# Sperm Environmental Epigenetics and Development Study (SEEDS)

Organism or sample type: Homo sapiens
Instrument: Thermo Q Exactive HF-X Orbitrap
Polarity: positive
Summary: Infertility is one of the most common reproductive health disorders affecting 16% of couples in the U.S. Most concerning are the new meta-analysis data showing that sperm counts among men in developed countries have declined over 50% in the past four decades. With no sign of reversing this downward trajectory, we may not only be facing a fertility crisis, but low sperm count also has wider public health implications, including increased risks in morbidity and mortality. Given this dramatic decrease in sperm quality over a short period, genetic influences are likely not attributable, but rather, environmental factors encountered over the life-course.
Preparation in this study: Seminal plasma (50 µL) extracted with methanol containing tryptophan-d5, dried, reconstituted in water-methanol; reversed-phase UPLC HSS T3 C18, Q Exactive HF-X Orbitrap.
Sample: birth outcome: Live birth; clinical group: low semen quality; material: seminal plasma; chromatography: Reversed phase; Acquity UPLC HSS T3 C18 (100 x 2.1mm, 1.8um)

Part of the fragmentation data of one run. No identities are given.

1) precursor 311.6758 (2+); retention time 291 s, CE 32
72.0818 16
110.0713 100
125.4740 14
156.0784 40
202.0366 14
202.8668 16
239.1493 23
248.1546 25
266.0801 19
270.1450 19
279.1525 22
284.0930 67
288.1596 19
288.6694 27
289.1991 74
289.6982 19
296.9235 17
311.6730 69

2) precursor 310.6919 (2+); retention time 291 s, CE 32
72.0810 25
84.0809 11
110.0713 63
114.1019 21
129.6574 10
130.0497 18
136.0768 35
147.0772 32
156.0765 48
211.1622 13
236.1708 23
264.1238 13
265.6945 29
266.1978 13
288.1599 20
288.6974 100
289.2005 30
296.9172 16
302.1475 10
362.2661 11
388.0186 11
421.3170 31

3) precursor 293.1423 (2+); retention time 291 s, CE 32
58.6402 31
66.2423 33
72.9365 36
102.9470 32
110.0718 65
113.9709 29
120.0802 83
120.6267 32
120.7819 34
121.0182 32
136.0746 35
142.9983 33
174.3398 32
231.1131 100
232.6245 48
246.9540 48
248.8967 44
262.9893 50
264.9653 53
310.1513 50

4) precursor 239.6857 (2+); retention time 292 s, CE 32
58.0654 5
83.0608 22
84.0448 6
84.0811 13
129.1025 100
129.1243 4
131.1190 5
181.9186 10
194.1283 4
206.9613 5
209.0689 5
211.0292 5
213.1604 20
213.6650 5
222.1228 9
222.1683 36
222.6697 8
224.9679 8
225.0451 54
226.0459 10
227.0239 17
230.6829 8

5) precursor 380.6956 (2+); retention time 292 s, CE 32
70.0290 26
72.0809 100
84.0808 17
101.0713 10
118.0864 15
127.0503 9
129.1024 67
145.0613 16
173.0561 16
222.1224 6
226.1188 31
239.1509 18
240.1336 22
244.1293 11
272.1241 9
294.6711 11
355.1614 11
361.2093 16
372.1879 7
471.2581 11
472.2445 15
489.2657 12

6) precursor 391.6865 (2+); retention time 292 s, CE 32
70.0287 5
72.0808 48
84.0444 6
84.0804 8
101.0708 9
129.1021 17
136.0760 4
149.0238 7
239.1482 7
240.1337 9
244.1292 4
334.1742 6
342.1520 18
355.1701 4
361.2096 5
368.6841 5
382.6777 5
383.1733 10
391.6865 100
435.2312 4
550.2608 4
683.2913 6

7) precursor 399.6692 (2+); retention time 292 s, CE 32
72.0809 100
87.0551 15
110.0715 98
127.0873 25
141.1008 18
152.0706 11
169.0973 15
186.1237 65
201.1232 13
214.1187 9
251.1388 10
365.1795 11
378.6863 15
388.5128 34
388.8493 20
399.6734 11
426.2245 18
434.2018 18
443.2072 32
483.7369 11
492.7397 59
493.2414 17

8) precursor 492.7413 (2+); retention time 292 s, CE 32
70.0654 4
72.0809 34
102.0551 4
110.0715 58
164.1188 3
201.1233 12
225.1001 4
229.1190 9
239.1516 4
243.1079 5
378.6862 8
426.2220 18
426.7232 6
440.2190 13
440.7230 4
449.2253 8
483.7355 18
484.2383 7
486.2622 4
492.7414 100
714.3783 5
742.3739 9

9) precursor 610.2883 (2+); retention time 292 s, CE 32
86.0965 17
101.0711 5
110.0715 19
129.1027 8
186.1239 8
216.0983 5
489.2383 4
537.6089 5
537.9337 5
543.7674 5
557.7661 7
558.2643 4
572.6205 16
572.9485 14
573.2723 5
575.2989 6
575.6241 5
601.7740 6
610.2940 100
809.8959 5
858.4217 4
858.9110 4

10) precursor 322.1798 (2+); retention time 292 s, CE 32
70.0653 9
84.0445 6
86.0965 11
110.0598 4
112.0878 6
128.0698 3
166.1143 10
175.1193 6
222.1222 4
222.6573 14
234.6365 3
243.6431 55
244.1437 11
261.6544 3
269.1216 3
278.6630 3
288.2041 4
291.6726 6
300.1850 100
300.6865 31

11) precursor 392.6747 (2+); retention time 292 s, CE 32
55.0544 9
70.0289 11
70.0652 22
72.0808 100
73.0840 8
84.0445 16
84.0808 17
86.0960 7
101.0707 15
110.0718 8
118.0859 10
129.1025 28
136.0755 7
187.1444 11
226.1193 9
240.1426 7
298.1405 8
342.6544 18
383.1808 7
383.6725 29
384.1695 11
392.6786 88

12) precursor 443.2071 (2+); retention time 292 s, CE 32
72.0808 10
84.0444 13
102.0552 9
110.0715 100
129.1019 8
183.1131 15
201.1226 12
239.1511 6
367.6814 14
376.6872 19
377.1895 6
378.6872 8
385.2197 7
390.6852 19
399.6932 7
425.1972 8
434.2015 43
434.7023 13
486.2722 7
514.2676 7
615.3167 7
643.3063 12
